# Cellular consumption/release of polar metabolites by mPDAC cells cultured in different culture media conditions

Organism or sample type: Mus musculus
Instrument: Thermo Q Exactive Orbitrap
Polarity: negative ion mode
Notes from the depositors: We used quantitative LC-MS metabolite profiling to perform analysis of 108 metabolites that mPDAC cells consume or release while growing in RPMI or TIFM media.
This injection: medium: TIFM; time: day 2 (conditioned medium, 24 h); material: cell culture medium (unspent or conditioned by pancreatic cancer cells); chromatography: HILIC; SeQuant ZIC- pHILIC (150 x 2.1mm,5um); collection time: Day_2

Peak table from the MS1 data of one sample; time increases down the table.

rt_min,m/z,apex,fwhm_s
7.39,84.991,1.5e5,24
7.39,256.088,5.9e4,23
7.39,194.098,5.7e4,11
7.39,163.083,5.1e4,12
7.39,118.967,2.0e4,11
7.41,88.005,1.5e5,29
7.41,361.041,1.0e5,8
7.41,79.031,4.8e4,30
7.41,193.302,2.2e4,12
7.43,112.986,1.2e5,11
7.43,192.913,9.7e4,73
7.43,131.037,5.6e4,6
7.43,219.965,4.0e4,17
7.43,244.962,3.8e4,12
7.43,220.962,3.8e4,17
7.43,326.911,3.1e4,17
7.43,152.979,2.2e4,14
7.43,256.929,2.2e4,14
7.43,668.027,2.2e4,8
7.43,296.943,2.1e4,16
7.45,149.048,2.3e5,8
7.45,317.998,1.5e5,8
7.45,196.905,8.7e4,55
7.45,126.021,8.0e4,8
7.45,159.060,4.3e4,7
7.45,150.964,3.6e4,12
7.45,200.954,2.7e4,10
7.45,351.863,2.6e4,20
7.45,404.889,2.6e4,14
7.45,116.036,2.6e4,18
7.45,150.043,2.4e4,14
7.45,270.891,2.4e4,30
7.47,119.036,2.0e5,8
7.47,137.037,9.6e4,8
7.47,323.015,6.6e4,8
7.47,151.064,6.4e4,8
7.47,320.014,6.2e4,8
7.47,190.957,5.0e4,18
7.47,176.004,4.5e4,8
7.47,91.031,2.7e4,51
